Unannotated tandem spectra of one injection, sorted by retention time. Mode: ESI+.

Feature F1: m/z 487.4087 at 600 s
strong (>30%): 485.394 487.410
medium (5-30%): 98.102 109.104 112.117 113.100 123.114 131.114 139.112 153.067 185.137 189.163 219.097 225.033 233.229 235.175 237.238 247.202 263.167 266.945 280.230 283.261 321.225 321.249 333.318 341.204 353.948 363.779 441.375 442.361 445.373 469.657 473.390 484.391 485.327 485.475

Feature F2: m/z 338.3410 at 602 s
strong (>30%): 338.338
medium (5-30%): 88.965 97.063 100.073 106.049 107.102 109.107 110.107 123.079 123.128 126.090 128.111 130.123 135.114 142.125 151.111 168.029 173.096 200.219 236.168 241.232 247.249 252.266 256.266 279.107 280.294 284.293 295.947 296.137 296.325 298.315 299.319 299.374 303.292 308.899 322.275

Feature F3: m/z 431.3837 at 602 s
strong (>30%): 429.372 431.383
medium (5-30%): 81.070 89.057 94.071 95.088 97.026 109.104 119.088 121.098 139.117 145.109 146.071 149.023 150.030 159.089 161.134 167.066 168.042 175.150 178.998 191.105 199.952 253.094 275.159 286.992 327.228 348.984 364.287 365.373 373.265 389.337 417.370 429.180 429.321 429.427

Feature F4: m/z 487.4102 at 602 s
strong (>30%): 487.411
medium (5-30%): 95.082 110.105 111.044 117.070 120.079 129.092 134.108 139.164 147.910 151.011 187.111 204.179 229.140 274.158 275.018 275.268 276.252 277.168 319.270 321.228 332.079 335.158 341.211 345.421 361.247 407.343 409.046 417.367 425.355 445.385 484.343 484.387 485.390 485.440 485.718

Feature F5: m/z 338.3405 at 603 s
strong (>30%): 338.340
medium (5-30%): 50.989 73.903 79.057 84.079 86.063 95.088 97.100 97.114 105.067 109.111 114.091 119.083 121.100 123.112 151.086 158.153 159.129 163.001 170.148 174.062 187.049 198.176 210.086 223.218 240.263 253.128 256.266 263.850 266.270 281.216 283.143 284.289 295.199 298.301 336.225

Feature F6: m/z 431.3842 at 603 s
strong (>30%): 98.985 429.366 431.387
medium (5-30%): 95.087 97.098 107.089 108.052 111.082 114.108 121.065 123.114 141.122 143.126 149.024 149.131 151.059 151.113 157.087 162.981 169.100 171.114 199.154 205.194 206.154 223.147 233.108 233.138 266.186 287.174 293.246 315.199 315.301 327.232 333.308 361.262 387.354

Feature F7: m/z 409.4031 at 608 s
strong (>30%): 83.083 85.066 89.983 95.086 97.100 107.085 109.102 111.118 116.066 123.051 124.091 135.123 137.129 139.115 147.118 149.022 149.102 151.151 165.971 168.085 191.177 192.214 206.117 207.037 207.112 214.253 223.218 242.282 243.293 247.180 271.322 297.187 327.240 361.264 365.194 395.389

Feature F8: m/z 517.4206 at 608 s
strong (>30%): 514.418 515.434 517.422
medium (5-30%): 93.071 95.088 98.988 111.077 125.068 125.096 133.097 137.099 145.105 190.898 193.119 213.012 235.018 249.156 265.250 279.014 351.249 351.287 361.093 365.350 373.392 427.251 443.400 455.354 457.326 459.405 471.409 472.409 473.395 473.423 474.432 483.375 515.355

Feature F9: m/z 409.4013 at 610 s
strong (>30%): 85.065 95.086 97.100 101.093 109.065 109.109 121.100 123.118 133.063 141.128 150.130 151.087 162.900 165.166 174.204 181.030 184.214 186.221 188.233 199.171 205.160 208.215 213.126 235.902 242.284 247.171 263.269 305.291 311.290 327.143 327.230 331.265 338.156 361.229 363.207 366.401

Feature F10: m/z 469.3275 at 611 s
strong (>30%): 469.329
medium (5-30%): 81.068 82.074 93.069 121.103 136.114 137.096 138.069 149.129 162.064 166.099 171.067 179.137 183.987 191.174 193.091 197.148 204.139 207.097 228.208 254.243 329.175 335.329 337.305 409.412 411.240 411.369 423.419 426.372 428.081 429.361 439.078 449.412 466.360 466.533 467.523

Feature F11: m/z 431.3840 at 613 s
strong (>30%): 431.384
medium (5-30%): 109.100 149.026 429.315 429.368
weak (<5%): 105.069 121.101 125.961 135.118 144.144 145.095 148.118 159.061 162.910 164.076 177.168 180.873 187.117 189.072 192.181 199.067 201.035 219.103 229.089 253.166 256.065 318.284 324.344 327.225 341.167 347.185 374.241 385.304 387.365 393.218 429.281

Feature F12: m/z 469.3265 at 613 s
strong (>30%): 467.384 469.329
medium (5-30%): 107.087 111.119 115.055 121.098 129.076 135.093 135.113 138.097 147.113 180.186 181.156 183.787 191.031 203.104 212.249 216.180 235.249 300.007 302.042 302.225 317.277 329.164 329.199 330.180 377.397 392.407 404.392 407.332 409.418 422.441 426.375 429.287 433.411 448.414

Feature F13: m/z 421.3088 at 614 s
strong (>30%): 365.248 421.309
medium (5-30%): 123.112 146.982 147.985 153.062 203.041 221.057 222.057 239.063 260.079 308.278 309.183 321.142 366.253
weak (<5%): 131.078 140.068 143.093 149.026 153.126 162.084 209.004 223.168 233.220 241.075 251.036 261.247 262.247 309.868 310.187 322.148 375.246 382.400 392.253 403.354 419.347

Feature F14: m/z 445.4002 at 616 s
strong (>30%): 445.400
medium (5-30%): 98.988 109.108 111.122 118.085 122.076 123.079 135.111 138.136 149.025 150.145 157.067 160.141 165.127 173.070 189.129 195.133 216.183 222.183 236.122 266.946 271.240 273.168 284.821 311.213 325.279 331.225 337.225 356.248 384.271 387.270 401.377 442.455 443.332 443.389 443.428

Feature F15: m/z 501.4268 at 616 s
strong (>30%): 501.427
medium (5-30%): 107.086 109.111 125.123 126.123 197.092 230.249 233.121 242.218 259.103 267.108 270.246 271.244 277.009 298.272 315.301 326.966 331.070 345.266 347.334 443.377 454.392 457.353 457.404 458.392 460.420 471.188 473.438 497.485 498.416 499.417 499.485
weak (<5%): 212.142 227.189 257.180 299.280

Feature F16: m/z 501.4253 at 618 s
strong (>30%): 501.428
medium (5-30%): 97.061 106.085 107.085 111.048 124.118 139.044 165.163 167.990 189.167 203.169 205.126 207.103 215.193 227.093 255.150 270.242 277.069 283.257 285.822 291.130 293.140 299.278 319.311 326.311 398.062 437.381 443.358 446.381 452.233 455.346 457.390 458.413 498.458 499.353 499.408

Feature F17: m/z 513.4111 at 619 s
strong (>30%): 513.416
medium (5-30%): 85.057 105.071 109.063 123.119 135.114 136.021 139.070 149.129 161.116 165.089 194.018 228.226 246.225 256.259 257.263 274.295 278.118 283.264 283.289 304.146 309.819 315.220 343.142 363.791 381.798 402.404 417.427 435.462 469.323 470.340 470.403 471.422 511.327 511.412 511.522

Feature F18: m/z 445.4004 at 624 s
strong (>30%): 445.400
medium (5-30%): 99.081 127.079 127.148 132.097 133.093 135.116 143.084 147.116 149.020 162.021 165.122 173.130 179.054 199.073 211.156 213.113 259.205 268.142 311.259 319.182 333.243 335.169 361.048 400.799 404.137 430.417 443.327 443.388
weak (<5%): 159.021 189.830 203.180 239.236 287.097 401.249 419.375

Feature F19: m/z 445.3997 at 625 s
strong (>30%): 445.400
medium (5-30%): 143.017 149.024 237.134 443.386
weak (<5%): 91.048 111.055 133.070 147.116 159.122 169.061 187.068 199.074 199.210 205.151 221.008 229.191 234.190 235.167 259.170 293.178 310.131 329.249 331.128 334.122 345.322 378.669 379.246 387.191 401.329 401.372 403.361 411.390 418.240 429.403 443.344

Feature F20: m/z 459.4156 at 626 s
strong (>30%): 457.402 459.409
medium (5-30%): 109.017 120.967 135.082 137.055 145.093 147.113 158.961 162.018 162.102 171.008 172.140 190.907 203.107 205.200 232.077 233.120 260.047 283.257 287.269 291.120 313.194 334.140 343.217 345.234 347.201 363.348 366.298 405.242 406.241 415.388 441.396 450.903 456.411 457.355

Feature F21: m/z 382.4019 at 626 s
strong (>30%): 382.403
medium (5-30%): 83.089 91.055 106.068 111.075 111.113 119.985 129.065 135.127 156.070 158.160 163.148 176.072 187.139 197.126 200.210 211.119 214.212 214.257 217.160 228.227 242.277 256.256 279.260 283.167 284.211 304.319 312.323 313.328 315.189 336.342 340.350 343.207 353.339 380.350 380.439

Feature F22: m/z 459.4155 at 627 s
strong (>30%): 459.417
medium (5-30%): 97.097 115.072 119.087 121.096 129.054 135.082 149.024 166.087 172.122 177.165 180.186 184.889 188.029 195.099 195.989 221.159 223.207 227.207 232.071 248.204 255.141 291.128 315.891 329.250 345.241 353.208 361.327 364.299 405.473 415.387 417.370 420.413 440.379 443.421 457.333

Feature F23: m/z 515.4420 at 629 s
strong (>30%): 513.415 515.441
medium (5-30%): 90.970 95.084 101.043 101.079 111.120 124.091 151.148 165.130 190.908 202.099 209.165 231.981 256.261 257.268 258.275 272.259 283.263 285.271 289.247 291.114 317.317 328.176 344.226 347.153 367.181 408.790 419.269 425.384 445.378 459.419 471.417 512.438 512.503 513.505

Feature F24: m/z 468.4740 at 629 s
strong (>30%): 109.107 125.057 132.971 133.100 134.053 139.113 148.000 162.071 171.127 182.081 184.208 185.890 189.006 193.158 213.235 225.013 229.198 229.234 235.131 235.170 254.240 259.125 261.254 283.262 283.284 299.801 336.339 343.217 365.009 391.388 401.309 405.413 427.260 442.790 466.244 466.535

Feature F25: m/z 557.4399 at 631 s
strong (>30%): 555.460 557.439
medium (5-30%): 107.968 115.085 118.083 124.085 175.034 209.096 217.157 228.087 229.143 246.072 249.182 253.176 273.247 294.923 321.202 327.218 331.131 341.197 373.223 387.250 387.325 389.197 390.087 426.176 429.172 480.785 497.425 511.466 512.450 513.460 514.500 515.462 519.320 554.865

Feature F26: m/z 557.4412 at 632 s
strong (>30%): 513.466 557.444
medium (5-30%): 109.071 163.146 170.971 181.952 190.888 194.190 201.041 230.029 231.091 233.154 238.106 246.141 247.234 258.166 259.055 267.063 273.073 285.812 293.212 298.305 303.162 329.235 332.159 406.306 419.338 431.341 471.469 493.481 499.397 509.427 516.443 524.419 554.455 555.460

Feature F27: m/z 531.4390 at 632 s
strong (>30%): 529.455 531.443
medium (5-30%): 133.086 167.838 190.913 195.041 208.884 209.116 247.202 271.152 284.305 297.146 301.176 335.249 337.159 343.223 348.921 349.230 352.241 354.356 362.288 374.200 377.313 389.216 417.358 438.121 471.407 486.433 488.377 488.517 489.322 491.390 499.407 501.363 528.593 529.370

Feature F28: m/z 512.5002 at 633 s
strong (>30%): 256.262 257.265 283.264 284.268 475.444 512.498
medium (5-30%): 67.073 88.077 102.091 143.084 155.140 181.079 195.141 227.198 228.223 233.087 238.787 242.295 256.903 257.120 273.803 275.278 284.305 286.922 318.793 343.219 344.218 354.329 381.195 385.270 422.339 436.425 449.427 468.379 469.367 469.459

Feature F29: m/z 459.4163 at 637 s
strong (>30%): 459.418
medium (5-30%): 111.120 121.098 138.132 151.079 153.134 183.066 190.024 195.061 201.160 209.119 227.069 228.849 235.042 235.240 254.053 254.250 257.187 291.133 293.213 318.100 343.220 347.327 357.202 377.197 387.067 393.365 409.208 411.189 411.346 415.176 415.405 456.417 457.151 457.352 457.402

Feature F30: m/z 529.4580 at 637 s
strong (>30%): 527.442 529.457
medium (5-30%): 84.045 130.153 161.970 189.066 190.139 194.162 209.016 219.168 221.195 222.993 229.162 237.128 266.044 280.131 282.318 296.174 301.138 305.239 328.197 349.263 357.224 359.248 360.319 427.132 444.427 461.406 469.421 471.417 473.417 482.417 483.444 485.426 494.436 526.438

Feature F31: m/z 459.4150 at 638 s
strong (>30%): 457.396 459.418
medium (5-30%): 101.060 121.098 133.934 137.094 137.136 145.002 151.148 161.144 163.111 175.053 191.026 246.110 255.201 287.027 298.955 312.189 317.136 346.279 363.280 398.324 415.378 417.330 417.375 418.403 421.335 423.157 457.343 457.352
weak (<5%): 229.077 321.248 344.218 393.144 399.281 441.402

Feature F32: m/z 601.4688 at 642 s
strong (>30%): 557.489 599.497 601.468
medium (5-30%): 90.974 97.099 134.090 136.107 143.093 146.916 159.119 199.031 206.049 212.108 217.113 226.916 244.939 291.160 301.180 321.240 323.171 342.013 343.223 375.242 399.320 410.262 447.289 457.108 458.426 459.188 497.406 525.385 555.462 559.468 563.254 564.812 599.232

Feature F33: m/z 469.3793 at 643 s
strong (>30%): 287.172 469.382
medium (5-30%): 95.080 99.121 109.101 121.061 121.098 131.003 167.149 173.141 177.173 193.014 208.878 211.142 212.238 216.148 219.893 224.048 225.090 229.162 249.072 270.248 284.262 287.225 288.185 291.031 301.196 381.219 421.249 422.274 436.131 466.503 467.240 467.409 467.472 467.547

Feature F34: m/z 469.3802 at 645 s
strong (>30%): 287.173 469.383
medium (5-30%): 95.063 95.084 110.104 151.150 155.014 161.079 165.171 167.028 177.131 187.000 189.028 213.241 227.201 230.249 235.204 240.119 245.191 248.132 283.261 301.138 303.097 308.299 310.818 311.284 323.204 331.273 343.222 375.208 397.341 401.186 430.380 451.457 461.658 466.538

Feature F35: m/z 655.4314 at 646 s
strong (>30%): 460.294 653.491 655.435
medium (5-30%): 124.087 152.151 160.076 180.969 183.112 190.897 193.097 233.063 263.131 279.147 279.237 315.185 319.292 321.316 327.235 334.999 382.112 405.365 423.292 444.309 445.198 445.265 460.412 461.294 462.307 487.402 489.142 553.382 555.385 616.475 639.684 652.497 653.646

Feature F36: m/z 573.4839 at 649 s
strong (>30%): 571.494 573.484
medium (5-30%): 101.065 102.097 135.116 175.158 193.119 207.095 218.069 219.142 220.214 234.144 251.162 271.027 285.305 296.102 328.215 337.243 354.989 373.231 404.129 433.234 457.155 461.466 484.462 487.411 512.440 512.764 514.440 515.447 526.460 527.476 529.458 552.970 570.498 571.376

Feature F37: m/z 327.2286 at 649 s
strong (>30%): 327.228
medium (5-30%): 81.074 83.049 115.959 116.971 124.085 133.981 137.132 161.013 168.037 171.083 176.859 184.206 185.200 186.225 189.004 189.095 192.873 204.861 215.889 216.894 220.877 230.892 233.893 235.896 236.899 238.875 241.121 243.884 245.870 246.915 254.909 256.261 263.895 281.133 325.212

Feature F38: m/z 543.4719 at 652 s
strong (>30%): 541.455 543.473
medium (5-30%): 104.008 121.061 124.134 165.015 172.125 190.896 191.081 205.000 217.052 243.094 247.202 256.265 259.240 274.962 275.226 277.112 293.100 297.232 302.298 307.919 311.300 331.084 355.000 364.371 373.226 376.017 431.477 474.828 487.450 499.220 499.451 513.435 540.537 541.397

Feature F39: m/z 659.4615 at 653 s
strong (>30%): 659.462
medium (5-30%): 657.532
weak (<5%): 107.967 133.081 139.038 146.103 178.003 198.098 200.250 212.090 299.178 301.138 345.241 353.212 360.210 375.323 382.139 419.257 422.429 437.259 459.078 489.416 491.272 492.974 504.430 513.340 522.587 525.424 569.427 570.618 612.563 613.526 617.581 655.969 657.456 657.495

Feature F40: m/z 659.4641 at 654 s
strong (>30%): 659.464
weak (<5%): 121.069 140.926 144.923 211.157 215.091 224.998 225.938 238.146 241.149 259.039 283.093 295.135 303.166 313.008 321.145 321.251 329.178 329.225 362.178 394.951 406.318 407.172 419.258 421.254 453.351 473.323 491.270 515.423 542.138 586.540 592.916 614.527 655.538 657.461 657.548

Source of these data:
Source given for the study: environmental samples
Mass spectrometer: maXis
Preparation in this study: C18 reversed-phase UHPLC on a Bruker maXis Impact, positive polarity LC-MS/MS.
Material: bacterial isolate
Setting: cave
Project: Cave Bacteria Metabolic Profiling
Repository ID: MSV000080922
